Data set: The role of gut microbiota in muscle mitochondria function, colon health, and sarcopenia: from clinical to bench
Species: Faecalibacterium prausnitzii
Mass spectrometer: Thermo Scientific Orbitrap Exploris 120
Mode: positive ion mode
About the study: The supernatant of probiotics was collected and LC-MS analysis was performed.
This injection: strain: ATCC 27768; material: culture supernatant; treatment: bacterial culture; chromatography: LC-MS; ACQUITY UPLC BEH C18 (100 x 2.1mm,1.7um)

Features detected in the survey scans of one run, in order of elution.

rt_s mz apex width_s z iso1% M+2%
202 768.3 2.0e6 5 1 52 -
202 764.4 1.8e6 4 - - -
202 81.3 1.8e6 3 - - -
202 559.3 1.7e6 3 1 26 -
202 237.1 1.1e6 3 - - -
202 662.3 1.1e6 4 - - -
202 456.3 1.0e6 3 - - -
202 612.3 9.8e5 3 1 29 -
202 364.2 8.1e5 3 - - -
202 1044.6 7.1e5 3 - - -
202 767.4 5.8e5 3 - - -
202 314.2 4.8e5 8 - - -
202 762.4 4.4e5 3 - - -
202 739.4 4.3e5 9 - - -
202 771.9 4.2e5 3 - - -
202 714.4 3.7e5 5 - - -
202 880.5 3.5e5 7 - - -
202 489.2 3.1e5 3 - - -
202 484.3 3.0e5 4 - - -
202 514.3 2.7e5 6 - - -
202 615.3 2.2e5 5 - - -
203 567.3 3.0e6 3 - - -
203 752.9 3.0e6 3 1 32 -
203 523.2 2.8e6 4 - - -
203 722.9 2.3e6 2 - - -
203 244.1 2.3e6 3 - - -
203 610.3 2.2e6 3 - - -
203 722.5 1.9e6 4 - - -
203 202.1 1.2e6 3 - - -
203 655.3 8.9e5 4 - - -
203 622.3 8.3e5 2 - - -
203 640.9 7.4e5 4 - - -
203 73.3 6.7e5 3 - - -
203 368.2 6.6e5 2 - - -
203 406.2 6.2e5 5 - - -
203 479.2 5.9e5 3 - - -
203 782.9 5.1e5 3 - - -
203 365.1 4.5e5 3 - - -
203 509.2 4.4e5 3 - - -
203 488.3 4.2e5 5 - - -
203 496.3 2.7e5 3 - - -
203 785.9 3.6e6 7 - - -
203 774.9 1.9e6 3 - - -
203 774.3 1.8e6 3 - - -
203 235.0 9.9e5 2 - - -
203 275.0 7.1e5 3 - - -
203 742.3 4.0e5 3 - - -
203 427.2 3.1e5 4 - - -
204 251.0 3.0e6 3 - - -
204 865.4 2.6e6 3 1 39 -
204 333.0 2.5e6 9 - - -
204 776.3 2.3e6 3 1 46 -
204 887.4 2.2e6 3 - - -
204 703.3 2.0e6 3 1 42 -
204 372.2 1.6e6 2 - - -
204 285.0 1.5e6 9 - - -
204 603.9 2.6e5 5 - - -
205 798.3 2.8e6 3 1 42 -
205 644.9 2.5e6 3 - - -
205 307.0 2.5e6 3 - - -
205 674.0 1.6e6 6 - - -
205 553.1 1.4e6 3 - - -
205 842.3 1.3e6 2 - - -
205 510.0 1.0e6 7 - - -
205 688.4 1.0e6 4 1 52 -
205 635.1 8.8e5 3 - - -
205 550.9 7.4e5 7 - - -
205 647.4 6.7e5 9 - - -
205 449.0 5.7e5 7 - - -
205 362.0 5.4e5 3 - - -
205 684.1 3.1e6 2 - - -
205 438.1 1.8e6 3 - - -
205 594.5 1.5e6 4 - - -
205 992.5 1.3e6 3 - - -
205 606.5 6.0e5 5 - - -
205 852.5 5.7e5 4 - - -
205 78.7 5.0e5 2 - - -
206 720.0 3.7e6 3 - - -
206 787.5 3.6e6 3 - - -
206 746.5 3.4e6 3 - - -
206 1036.1 3.4e6 3 1 37 -
206 828.5 3.3e6 3 - - -
206 638.0 3.3e6 3 - - -
206 978.0 3.1e6 3 1 25 -
206 857.5 2.9e6 3 - - -
206 816.5 2.9e6 3 - - -
206 775.5 2.9e6 4 - - -
206 602.1 2.8e6 3 1 51 -
206 652.5 2.7e6 2 - - -
206 734.5 2.5e6 4 - - -
206 693.5 2.5e6 2 - - -
206 611.5 2.4e6 2 - - -
206 556.0 2.4e6 3 - - -
206 831.0 2.4e6 3 - - -
206 910.5 2.3e6 3 1 26 -
206 583.0 2.1e6 3 - - -
206 869.5 2.1e6 3 - - -
206 717.5 2.0e6 4 - - -
206 898.5 2.0e6 3 - - -
206 676.5 2.0e6 5 - - -
206 553.5 2.0e6 4 - - -
206 758.5 1.9e6 3 - - -
206 635.5 1.9e6 4 - - -
206 831.5 1.8e6 5 - - -
206 1118.1 1.6e6 2 - - -
206 706.0 1.5e6 4 - - -
206 966.0 1.5e6 4 - - -
206 763.5 1.5e6 3 - - -
206 667.2 1.4e6 5 - - -
206 858.0 1.4e6 5 - - -
206 1060.0 1.3e6 3 - - -
206 872.5 1.3e6 3 - - -
206 770.5 1.0e6 3 - - -
206 913.5 9.2e5 4 - - -
206 759.0 9.2e5 3 - - -
206 981.0 8.7e5 3 - - -
206 800.0 7.8e5 5 - - -
206 849.0 6.1e5 4 - - -
207 773.0 3.7e6 4 1 25 -
207 802.0 3.1e6 3 - - -
207 1089.0 2.8e6 3 1 45 -
207 855.0 2.5e6 5 1 41 -
207 799.5 2.3e6 3 - - -
207 884.0 2.3e6 3 1 37 -
207 937.0 2.1e6 3 - - -
207 747.0 2.1e6 3 - - -
207 744.0 2.0e6 5 1 34 -
207 922.5 1.7e6 3 - - -
207 881.5 1.6e6 3 - - -
207 840.5 1.5e6 3 - - -
207 826.0 1.5e6 5 - - -
207 665.0 1.4e6 4 - - -
207 966.5 1.4e6 3 - - -
207 391.0 1.4e6 6 - - -
207 776.0 1.3e6 3 - - -
207 899.0 1.2e6 3 - - -
207 963.5 1.2e6 4 - - -
207 829.0 1.1e6 4 - - -
207 990.0 1.1e6 3 - - -
207 715.0 1.1e6 6 - - -
207 952.0 1.1e6 3 - - -
207 1019.0 1.0e6 4 - - -
207 749.5 1.0e6 6 - - -
207 1048.0 1.0e6 5 - - -
207 911.0 1.0e6 3 - - -
207 811.5 9.5e5 4 - - -
207 1113.0 9.1e5 4 - - -
207 1171.0 8.6e5 3 - - -
207 612.0 8.5e5 5 - - -
207 790.5 8.3e5 4 - - -
207 1007.5 8.0e5 3 - - -
207 882.0 7.9e5 4 - - -
207 1004.5 7.8e5 3 - - -
207 1116.1 5.0e5 6 - - -
207 751.4 4.8e5 5 - - -
207 568.5 3.4e6 4 - - -
207 720.5 2.4e6 4 - - -
207 650.5 2.4e6 4 - - -
207 580.0 2.3e6 6 - - -
207 662.0 2.2e6 5 - - -
207 802.5 1.8e6 4 - - -
207 773.5 1.8e6 4 - - -
207 527.5 1.8e6 4 - - -
207 1031.0 1.8e6 4 - - -
207 843.5 1.8e6 4 - - -
207 838.0 1.7e6 5 - - -
207 75.4 1.7e6 3 - - -
207 884.5 1.7e6 3 - - -
207 920.0 1.6e6 3 - - -
207 896.5 1.6e6 5 - - -
207 855.5 1.6e6 4 - - -
207 684.4 1.5e6 3 - - -
207 728.4 1.5e6 3 - - -
207 786.9 1.4e6 7 - - -
207 498.0 1.4e6 5 - - -
207 908.0 1.4e6 4 - - -
207 925.5 1.3e6 3 - - -
207 756.0 1.3e6 7 - - -
207 340.1 1.3e6 6 - - -
207 908.5 1.1e6 5 - - -
207 685.0 1.0e6 5 - - -
207 718.0 9.9e5 3 - - -
207 84.6 9.7e5 4 - - -
207 870.0 9.5e5 3 - - -
207 592.0 9.0e5 6 - - -
207 1019.5 8.9e5 3 - - -
207 978.5 8.3e5 4 - - -
207 767.1 8.2e5 4 - - -
207 1066.1 7.3e5 5 - - -
207 878.9 7.2e5 6 - - -
207 78.1 6.1e5 4 - - -
207 93.7 6.0e5 5 - - -
207 1002.0 5.7e5 4 - - -
207 961.0 5.5e5 4 - - -
207 87.2 4.0e5 3 - - -
208 597.5 3.0e6 4 - - -
208 902.1 2.9e6 3 1 46 -
208 679.5 2.9e6 4 - - -
208 786.4 2.9e6 7 - - -
208 691.5 2.7e6 3 - - -
208 732.5 2.7e6 3 - - -
208 609.5 2.7e6 5 - - -
208 154.1 2.7e6 3 - - -
208 761.5 2.4e6 6 - - -
208 814.5 2.3e6 3 - - -
208 556.5 2.2e6 4 - - -
208 638.5 2.1e6 5 - - -
208 937.5 1.8e6 3 - - -
208 808.9 1.8e6 7 - - -
208 984.1 1.7e6 4 - - -
208 258.0 1.6e6 3 - - -
208 744.5 1.5e6 7 - - -
208 721.0 1.5e6 4 - - -
208 815.0 1.5e6 5 - - -
208 439.1 1.4e6 3 - - -
208 867.5 1.4e6 5 - - -
208 639.0 1.4e6 3 - - -
208 703.5 1.4e6 5 - - -
208 796.9 1.4e6 5 1 39 -
208 539.5 1.3e6 3 - - -
208 473.0 1.2e6 7 - - -
208 785.5 1.2e6 6 - - -
208 890.9 1.1e6 4 - - -
208 662.5 1.1e6 5 - - -
208 797.2 1.1e6 4 - - -
208 826.5 1.1e6 5 - - -
208 621.5 1.1e6 3 - - -
208 775.9 9.8e5 8 - - -
208 750.0 9.6e5 4 - - -
208 504.0 8.8e5 2 - - -
208 996.1 8.2e5 3 - - -
208 967.0 8.1e5 5 - - -
208 972.9 7.7e5 6 - - -
208 715.5 7.4e5 3 - - -
208 661.0 6.3e5 6 - - -
208 753.9 6.3e5 3 - - -
208 879.4 5.1e5 3 - - -
209 633.1 2.3e6 2 - - -
209 387.1 2.2e6 2 - - -
209 644.9 2.2e6 3 - - -
209 551.1 2.1e6 3 - - -
209 469.1 2.1e6 2 - - -
209 268.0 1.9e6 3 - - -
209 74.1 1.7e6 8 - - -
209 579.0 1.4e6 8 - - -
209 580.5 1.3e6 5 - - -
209 557.0 1.3e6 4 - - -
209 102.1 1.2e6 11 - - -
209 145.0 1.2e6 8 - - -
209 750.5 9.2e5 4 - - -
209 487.1 7.9e5 6 - - -
209 949.5 7.0e5 4 - - -
209 938.0 7.0e5 5 - - -
209 233.1 6.9e5 2 - - -
209 510.4 5.0e5 2 - - -
209 240.1 2.6e6 2 - - -
209 497.0 2.2e6 5 - - -
209 562.9 2.1e6 5 - - -
209 480.9 1.9e6 9 - - -
209 218.1 1.9e6 3 - - -
209 566.2 8.3e5 3 - - -
209 443.2 7.8e5 3 - - -
209 674.4 7.7e5 7 - - -
209 426.1 6.5e5 3 - - -
209 242.0 6.0e5 3 - - -
209 1104.6 5.4e5 4 - - -
209 392.0 4.9e5 3 - - -
209 832.9 4.6e5 3 - - -
209 620.0 4.1e5 3 - - -
209 672.1 4.0e5 3 - - -
209 1102.1 2.8e5 3 - - -
210 250.9 2.6e6 5 - - -
210 398.9 2.0e6 5 - - -
210 372.2 1.8e6 3 - - -
210 394.2 1.7e6 3 - - -
210 386.2 1.3e6 3 - - -
210 415.0 1.3e6 4 - - -
210 250.1 1.2e6 3 - - -
210 416.1 1.1e6 2 - - -
210 1104.1 5.6e5 3 1 86 -
210 468.2 5.6e5 2 - - -
210 750.9 5.0e5 4 - - -
210 776.4 4.8e5 3 - - -
210 550.2 3.9e5 2 - - -
210 367.0 3.3e5 3 - - -
210 501.3 2.5e5 6 - - -
210 200.1 2.1e6 2 - - -
210 304.2 1.9e6 3 - - -
210 316.9 1.2e6 5 - - -
210 496.2 7.5e5 2 - - -
210 758.3 5.8e5 3 - - -
210 571.3 5.7e5 3 - - -
210 356.1 4.7e5 2 - - -
210 1093.1 3.8e5 3 - - -
210 586.9 3.1e5 3 - - -
210 424.1 2.7e5 5 - - -
211 265.1 1.7e6 7 - - -
211 252.1 1.7e6 5 - - -
211 358.2 1.6e6 3 - - -
211 380.1 9.7e5 3 - - -
211 234.9 8.1e5 3 - - -
211 558.3 7.7e5 3 - - -
211 402.1 5.8e5 2 - - -
211 747.3 5.4e5 5 - - -
211 619.3 3.2e5 4 - - -
211 168.9 3.1e5 3 - - -
211 339.2 2.8e5 3 - - -
211 1137.6 2.7e5 3 - - -
211 575.3 2.6e5 2 - - -
212 514.3 3.4e6 6 1 25 -
212 536.3 2.1e6 4 1 30 26
212 327.1 1.5e6 3 - - -
212 220.1 1.4e6 3 - - -
212 964.5 6.6e5 2 - - -
212 1126.6 5.2e5 5 - - -
212 975.0 4.8e5 3 - - -
212 336.2 4.8e5 3 - - -
212 1088.0 4.7e5 4 - - -
212 965.0 4.0e5 3 - - -
212 836.4 2.5e5 3 - - -
212 1088.5 2.5e5 4 - - -
212 197.1 3.3e6 4 - - -
212 249.1 1.9e6 3 - - -
212 198.1 1.6e6 3 - - -
212 712.3 1.4e6 4 1 35 15
212 296.2 1.2e6 3 - - -
212 203.1 1.1e6 5 - - -
212 340.1 1.0e6 3 - - -
212 393.2 8.1e5 3 - - -
212 659.3 7.9e5 5 1 38 -
212 300.2 6.8e5 3 - - -
212 772.4 6.5e5 3 - - -
212 439.1 6.0e5 4 - - -
212 1074.5 5.4e5 3 - - -
212 525.2 4.8e5 3 - - -
212 288.2 4.8e5 6 - - -
212 953.5 4.4e5 3 - - -
212 953.0 4.1e5 5 - - -
212 74.3 4.0e5 3 - - -
212 930.5 3.6e5 3 - - -
212 648.3 3.5e5 7 - - -
212 376.2 3.1e5 5 - - -
212 739.4 2.9e5 5 - - -
212 677.3 2.8e5 5 - - -
212 794.4 2.3e5 9 - - -
212 338.1 2.3e5 4 - - -
212 100.1 2.2e5 3 - - -
213 463.3 2.7e6 3 1 22 -
213 243.1 2.7e6 3 - - -
213 417.1 2.6e6 3 1 22 -
213 175.1 2.5e6 4 - - -
213 204.1 2.4e6 3 - - -
213 1052.5 2.3e6 3 1 48 -
213 354.2 1.8e6 4 - - -
213 352.2 1.1e6 3 1 36 -
213 459.2 1.1e6 3 - - -
213 971.5 8.7e5 4 - - -
213 971.0 8.4e5 4 1 77 -
213 638.4 7.4e5 4 1 35 -
213 481.2 5.9e5 7 - - -
213 982.0 5.5e5 3 1 54 -
213 449.2 3.9e5 4 - - -
213 725.4 3.8e5 3 - - -
213 643.8 3.7e5 5 - - -
213 982.5 3.6e5 5 - - -
213 367.1 3.5e5 5 - - -
213 112.1 3.4e5 3 - - -
213 598.4 2.4e5 5 - - -
214 1066.1 3.2e6 4 1 27 -
214 626.3 2.6e6 6 1 39 -
214 430.2 2.5e6 3 1 25 -
214 1065.6 2.5e6 4 1 87 -
214 1054.6 1.9e6 3 1 85 -
214 1077.1 1.3e6 5 1 34 -
214 144.1 1.2e6 3 - - -
214 537.8 1.2e6 4 - - -
214 1044.1 1.2e6 3 - - -
214 1076.6 1.2e6 4 1 81 -
214 359.2 1.1e6 4 - - -
214 662.3 9.8e5 3 1 42 -
214 549.2 8.3e5 3 - - -
214 452.2 7.4e5 3 - - -
214 269.1 7.4e5 3 - - -
214 527.2 6.6e5 5 - - -
214 652.3 5.6e5 7 - - -
214 223.1 5.4e5 3 - - -
214 291.1 5.4e5 3 - - -
214 521.3 4.3e5 5 - - -
214 667.8 4.1e5 3 - - -
214 236.1 4.0e5 4 - - -
214 960.5 3.9e5 3 - - -
214 960.0 3.1e5 3 - - -
214 957.5 2.7e5 6 - - -
214 292.2 3.5e6 4 1 17 -
214 826.5 3.1e6 3 1 20 -
214 826.0 3.0e6 3 1 44 -
214 858.9 2.6e6 3 1 40 -
214 583.3 2.5e6 3 1 33 -
214 1055.1 2.3e6 4 - - -
214 859.4 2.0e6 3 1 25 -
